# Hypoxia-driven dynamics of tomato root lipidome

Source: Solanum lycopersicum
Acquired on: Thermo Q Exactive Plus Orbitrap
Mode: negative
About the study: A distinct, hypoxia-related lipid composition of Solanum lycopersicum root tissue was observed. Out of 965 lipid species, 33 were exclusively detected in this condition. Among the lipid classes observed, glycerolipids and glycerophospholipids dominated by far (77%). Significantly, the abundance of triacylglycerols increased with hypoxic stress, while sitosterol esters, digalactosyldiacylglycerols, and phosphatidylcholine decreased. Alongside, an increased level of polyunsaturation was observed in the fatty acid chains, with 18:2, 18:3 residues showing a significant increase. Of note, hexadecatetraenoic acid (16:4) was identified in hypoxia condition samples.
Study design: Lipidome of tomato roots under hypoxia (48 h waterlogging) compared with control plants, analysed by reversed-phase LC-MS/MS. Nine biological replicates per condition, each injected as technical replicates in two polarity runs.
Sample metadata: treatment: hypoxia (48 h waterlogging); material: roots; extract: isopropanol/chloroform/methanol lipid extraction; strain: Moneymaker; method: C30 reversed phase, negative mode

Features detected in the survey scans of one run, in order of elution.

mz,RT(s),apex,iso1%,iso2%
112.9443,383,7.8e4,-,-
494.1590,383,7.4e4,-,-
112.9800,384,1.3e5,-,-
381.1739,385,4.1e5,24,-
117.9177,385,2.6e5,-,-
596.3935,385,8.1e4,41,-
226.9781,385,4.9e5,-,-
113.9875,385,4.1e5,-,-
112.9452,385,1.3e5,-,-
540.1487,385,1.1e5,43,-
163.0238,386,8.6e4,-,-
112.9800,386,1.3e5,-,-
281.2486,386,8.6e4,-,-
424.1772,386,6.9e4,29,-
327.2542,386,6.6e4,26,-
113.0229,387,1.4e5,-,-
410.1766,387,1.1e5,33,-
499.3642,387,1.1e5,-,-
382.1798,387,8.0e4,33,-
112.9466,387,7.0e4,-,-
134.9206,391,1.0e5,-,-
144.9781,391,6.6e4,-,-
117.9349,392,5.5e5,-,-
113.9249,392,4.7e5,-,-
200.8582,392,2.5e5,-,-
303.8984,393,4.8e5,24,-
117.9177,393,3.0e5,-,-
213.9181,393,1.1e5,-,-
173.9253,395,4.3e5,-,-
117.9177,395,2.5e5,-,-
119.9230,395,9.7e4,-,-
417.8758,395,7.1e4,35,-
163.8963,396,9.3e4,-,-
112.9802,396,8.4e4,-,-
144.9162,396,7.2e4,-,-
142.9278,396,5.6e5,-,-
100.9245,396,3.7e5,12,-
179.8914,396,1.1e5,-,-
113.0231,396,1.0e5,-,-
115.9603,396,6.9e4,-,-
144.9795,396,6.8e4,-,-
115.9150,396,6.7e4,-,-
257.9085,397,3.2e5,-,-
144.9283,397,7.1e4,-,-
241.9134,397,6.8e4,-,-
115.9155,397,8.1e4,-,-
508.3407,398,3.5e5,30,5
115.9590,398,6.3e4,-,-
566.3462,398,6.2e4,-,-
144.9164,398,6.6e4,-,-
131.9144,398,3.3e5,-,-
101.9400,398,2.2e5,-,-
187.9258,398,9.2e4,-,-
117.9177,399,2.8e5,-,-
112.9458,399,8.0e4,-,-
100.9245,401,3.0e5,-,-
102.9305,401,7.7e4,-,-
144.9166,401,6.7e4,-,-
112.9803,402,9.4e4,-,-
117.9350,402,4.8e5,-,-
113.0235,402,1.4e5,-,-
113.9875,404,4.4e5,-,-
112.9450,404,1.4e5,-,-
114.9885,404,1.0e5,-,-
398.1765,404,8.3e4,-,-
113.0225,405,1.6e5,-,-
117.9349,407,5.0e5,-,-
117.9177,407,2.7e5,-,-
114.9327,407,2.4e5,-,-
142.9278,408,4.4e5,-,-
131.9143,408,2.7e5,-,-
117.9349,409,5.0e5,-,-
112.9800,409,1.3e5,-,-
113.9875,410,4.3e5,-,-
100.9245,410,3.1e5,-,-
113.0231,410,1.8e5,-,-
117.9238,410,8.1e4,-,-
115.9592,410,6.7e4,15,-
142.9278,412,4.0e5,-,-
112.9459,414,1.5e5,-,-
194.9292,414,7.2e4,-,-
158.9104,414,6.3e4,-,-
309.2073,416,4.0e5,18,-
146.9223,416,1.5e5,-,-
412.1772,416,6.9e4,20,-
315.2541,416,6.5e4,-,-
369.1737,416,4.8e5,13,6
142.9278,416,3.9e5,-,-
160.9782,416,1.1e5,-,-
158.9896,416,8.7e4,-,-
591.3904,416,8.3e4,36,-
158.9675,416,7.9e4,-,-
159.9778,417,3.4e5,-,-
248.9603,417,2.0e5,-,-
269.2486,417,6.7e4,-,-
156.9800,417,5.5e5,-,-
160.9728,417,3.3e5,-,-
528.1486,417,9.6e4,43,14
158.9683,417,7.5e4,-,-
158.9813,417,8.1e4,-,-
370.1761,417,7.7e4,-,-
159.0390,417,6.5e4,-,-
158.9897,418,8.8e4,-,-
117.9177,420,2.7e5,-,-
113.9248,421,4.9e5,-,-
113.9875,421,3.8e5,-,-
131.9144,421,2.9e5,-,-
144.9282,423,7.0e4,-,-
142.9278,423,5.2e5,-,-
101.9227,423,1.1e5,-,-
100.9245,424,3.4e5,-,-
179.8914,424,7.4e4,-,-
131.9144,424,3.0e5,-,-
112.9460,424,9.0e4,-,-
113.0234,426,1.2e5,-,-
112.9804,426,9.0e4,-,-
114.9327,428,2.9e5,-,-
144.9287,428,7.0e4,-,-
115.9149,428,6.2e4,-,-
112.9450,429,9.5e4,-,-
115.8787,429,7.1e4,-,-
144.8654,429,7.0e4,-,-
100.9245,429,3.4e5,-,-
101.9400,429,1.8e5,-,-
146.9301,429,8.1e4,-,-
256.9062,429,6.4e4,-,-
561.3796,430,3.4e5,-,-
130.9277,430,1.9e5,-,-
145.9255,430,1.5e5,-,-
146.9222,430,1.3e5,-,-
607.3856,430,8.3e4,-,-
144.9162,430,7.7e4,-,-
115.9152,430,7.2e4,-,-
115.9154,430,7.1e4,-,-
144.9795,430,6.6e4,-,-
605.4062,430,1.6e5,35,-
562.3829,431,1.3e5,22,-
440.1871,432,2.8e5,29,7
395.1895,432,8.8e4,22,-
117.9177,433,2.7e5,-,-
112.9883,433,9.0e4,-,-
144.9282,433,7.1e4,-,-
100.9245,434,3.1e5,-,-
213.9181,435,9.1e4,15,-
100.9245,438,2.9e5,-,-
417.8758,438,6.8e4,-,-
112.9448,439,8.5e4,-,-
115.8784,439,6.2e4,-,-
144.8650,439,6.1e4,-,-
112.9800,440,7.5e4,-,-
101.9227,441,9.9e4,-,-
100.9245,441,3.6e5,-,-
117.9177,441,3.1e5,-,-
257.9085,441,2.8e5,-,-
112.9805,441,8.9e4,-,-
115.9152,441,8.1e4,-,-
606.4095,441,7.8e4,-,-
144.9162,441,7.4e4,-,-
113.0239,441,6.2e4,-,-
114.9327,442,2.8e5,-,-
144.9175,442,6.6e4,-,-
113.0229,444,1.1e5,-,-
115.9592,445,6.9e4,-,-
115.9604,445,6.5e4,-,-
131.9144,446,3.2e5,-,-
112.9882,446,8.6e4,-,-
133.9223,447,4.4e5,-,-
117.9177,447,3.0e5,-,-
101.9323,447,3.0e5,-,-
163.8963,447,9.4e4,-,-
100.9245,448,3.5e5,-,-
134.9206,448,1.2e5,-,-
610.4092,448,6.4e4,36,-
146.9207,449,2.6e5,-,-
171.9460,449,8.4e4,-,-
115.9155,449,6.8e4,-,-
131.9144,450,2.9e5,-,-
113.0225,451,1.1e5,-,-
160.9344,451,1.1e5,-,-
173.9253,453,4.1e5,-,-
117.9177,453,3.1e5,-,-
101.9400,453,1.8e5,-,-
118.9255,453,1.7e5,-,-
112.9800,453,9.1e4,-,-
113.0238,453,8.6e4,-,-
118.9351,453,8.1e4,-,-
115.8798,453,6.6e4,-,-
133.9223,454,4.2e5,-,-
130.9277,454,1.9e5,-,-
605.4061,454,1.8e5,-,-
112.9879,454,9.1e4,-,-
112.9463,454,9.0e4,-,-
115.9602,455,7.1e4,-,-
113.0228,455,1.3e5,-,-
144.9788,455,6.2e4,-,-
115.9152,456,7.4e4,-,-
112.9797,457,9.4e4,-,-
655.4428,457,8.1e4,42,-
112.9882,457,1.1e5,-,-
144.9283,457,6.8e4,-,-
792.4822,458,4.3e5,46,14
114.9327,458,2.7e5,-,-
112.9451,458,1.0e5,-,-
112.9802,458,9.0e4,-,-
162.8924,458,7.9e4,-,-
241.9134,458,7.8e4,-,-
115.9151,458,6.6e4,-,-
174.9254,458,6.2e4,-,-
113.0226,460,1.3e5,-,-
146.9222,460,1.3e5,-,-
144.9282,460,7.7e4,-,-
158.9897,460,7.2e4,-,-
580.3620,460,3.8e5,28,7
119.9230,461,9.0e4,-,-
100.9245,462,3.4e5,-,-
522.3564,462,3.5e5,27,5
117.9177,464,2.9e5,-,-
112.9802,464,9.9e4,-,-
101.9227,464,9.1e4,-,-
115.9153,464,7.2e4,-,-
131.9144,464,3.1e5,-,-
259.9006,465,1.2e5,-,-
112.9458,465,9.8e4,-,-
144.9281,465,6.6e4,-,-
115.8787,465,6.4e4,-,-
825.4562,466,6.5e4,45,15
101.9400,468,1.8e5,-,-
100.9245,468,3.0e5,-,-
112.9804,468,9.0e4,-,-
142.9278,469,5.2e5,-,-
115.9157,469,6.2e4,-,-
144.9163,470,6.6e4,-,-
117.9177,471,2.6e5,-,-
213.9181,472,8.2e4,-,-
112.9444,472,8.0e4,-,-
117.9177,473,2.7e5,-,-
112.9802,473,9.4e4,-,-
840.5397,473,7.1e4,54,-
113.0229,474,1.3e5,-,-
112.9804,475,1.0e5,-,-
112.9463,476,8.0e4,-,-
160.8916,476,6.6e4,-,-
327.2905,476,1.0e5,29,-
210.9159,476,7.5e4,-,-
114.9327,477,2.7e5,-,-
704.4298,477,2.5e5,47,11
142.9278,478,5.2e5,4,14
117.9177,478,2.8e5,-,-
134.9206,478,1.1e5,-,-
115.8785,478,6.3e4,-,-
112.9801,479,1.0e5,-,-
112.9462,480,1.0e5,-,-
115.9151,480,7.1e4,-,-
144.9164,480,6.8e4,-,-
258.9007,481,5.6e5,-,-
133.9223,481,3.9e5,-,-
114.9327,481,2.5e5,-,-
213.9102,481,1.4e5,-,-
669.4587,481,1.1e5,40,14
113.0237,481,1.1e5,-,-
112.9804,482,1.1e5,-,-
117.9177,483,3.0e5,-,-
201.8584,483,6.6e4,-,-
100.9245,486,3.0e5,-,-
399.3479,486,8.8e4,29,-
115.9153,486,6.2e4,-,-
158.9897,487,8.6e4,-,-
113.0228,487,1.6e5,-,-
112.9805,487,1.3e5,-,-
113.9875,488,4.4e5,-,-
383.1895,488,1.8e5,23,-
542.1645,488,7.2e4,50,-
428.1871,488,5.2e5,27,-
112.9799,490,1.4e5,-,-
752.4872,490,6.8e4,-,-
117.9350,490,5.2e5,-,-
112.9447,491,1.3e5,-,-
113.9875,491,4.9e5,-,-
133.9223,492,3.4e5,-,-
112.9802,492,1.3e5,-,-
794.4979,492,9.3e4,45,-
117.9177,492,2.6e5,-,-
112.9882,492,1.3e5,-,-
117.9273,493,5.3e5,-,-
112.9808,494,1.2e5,-,-
158.9897,494,1.0e5,-,-
226.9780,494,5.5e5,-,-
145.0495,494,1.9e5,-,-
113.0228,494,1.8e5,-,-
112.9801,494,1.5e5,-,-
112.9877,495,1.1e5,-,-
248.9603,496,1.5e5,-,-
593.4060,496,1.4e5,46,-
112.9456,496,1.4e5,-,-
113.0237,498,1.6e5,-,-
113.9875,499,4.6e5,-,-
142.9278,499,3.3e5,-,-
100.9245,501,2.4e5,-,-
113.0224,501,1.6e5,-,-
142.9278,502,3.7e5,-,-
112.9800,503,1.2e5,-,-
131.9144,504,2.3e5,-,-
113.0231,504,1.5e5,-,-
113.9875,504,4.2e5,-,-
117.9177,504,2.4e5,-,-
113.0239,506,9.7e4,-,-
112.9801,507,1.1e5,-,-
113.9875,507,4.8e5,-,-
624.4246,508,3.5e5,37,11
113.0228,509,1.5e5,-,-
619.4216,510,2.6e5,-,-
117.9350,511,3.9e5,-,-
399.3479,511,9.0e4,26,-
620.4250,512,1.0e5,-,-
112.9801,513,1.3e5,-,-
113.0229,514,1.7e5,-,-
117.9350,515,5.1e5,-,-
112.9881,515,1.4e5,-,-
100.9245,515,2.3e5,-,-
837.4827,516,9.8e4,58,21
142.9278,517,3.9e5,-,-
112.9800,517,1.4e5,-,-
210.9159,517,6.7e4,-,-
853.4873,518,3.7e5,47,13
117.9177,518,2.5e5,-,-
131.9144,518,2.2e5,-,-
113.0231,518,1.7e5,-,-
103.0386,518,9.7e4,-,-
342.8550,518,9.2e4,-,-
213.9181,519,7.6e4,-,-
257.9085,520,2.0e5,-,-
173.9253,521,3.0e5,-,-
594.3778,521,2.5e5,32,-
112.9803,521,1.4e5,-,-
112.9455,522,1.4e5,-,-
117.9177,524,2.1e5,-,-
820.5138,524,6.7e4,-,-
117.9349,524,4.3e5,-,-
789.4797,526,3.1e5,45,16
113.0225,528,1.7e5,-,-
112.9880,528,1.3e5,-,-
142.9278,529,4.1e5,-,-
100.9245,529,2.5e5,-,-
131.9143,529,2.2e5,-,-
112.9803,529,1.3e5,-,-
199.8503,531,1.5e5,-,-
608.3934,531,7.5e4,42,-
160.9344,531,8.9e4,-,-
303.8985,532,2.4e5,-,-
131.9143,532,2.3e5,-,-
117.9177,533,2.2e5,-,-
213.9101,533,1.0e5,-,-
117.9273,533,5.2e5,-,-
117.9350,533,5.2e5,-,-
113.0235,533,1.7e5,-,-
200.8582,533,1.7e5,-,-
112.9447,533,1.3e5,-,-
259.9006,533,9.1e4,-,-
258.9007,534,4.2e5,-,-
113.9875,536,4.8e5,-,-
112.9803,536,1.3e5,-,-
114.9885,536,1.1e5,-,-
341.3062,536,8.2e4,25,-
113.9249,536,4.2e5,-,-
112.9808,536,1.1e5,-,-
117.9177,537,2.5e5,-,-
113.0226,537,1.9e5,-,-
607.4218,537,1.6e5,36,10
117.9350,538,5.2e5,-,-
114.9327,538,2.2e5,-,-
112.9882,538,1.6e5,-,-
130.9277,538,1.5e5,-,-
113.0240,538,8.7e4,-,-
100.9245,538,2.7e5,-,-
112.9448,538,1.5e5,-,-
117.9177,539,2.3e5,-,-
112.9457,539,1.4e5,-,-
142.9278,541,4.1e5,-,-
112.9804,541,1.3e5,-,-
112.9803,541,1.2e5,-,-
113.0227,541,1.7e5,-,-
100.9245,542,2.4e5,-,-
113.0239,543,1.1e5,-,-
121.0281,544,1.6e5,10,-
113.9875,545,3.7e5,-,-
117.9177,545,2.2e5,-,-
117.9350,547,4.9e5,-,-
113.9875,547,4.2e5,-,-
100.9245,547,2.4e5,-,-
142.9278,548,3.8e5,-,-
487.3793,548,9.6e4,34,-
113.9875,549,4.3e5,-,-
121.0281,549,1.4e5,10,-
138.0184,549,1.2e5,-,-
117.9350,549,5.1e5,-,-
112.9449,549,1.3e5,-,-
113.0227,551,1.4e5,-,-
619.4217,552,3.1e5,38,-
796.5137,552,2.0e5,52,12
158.9897,552,8.9e4,-,-
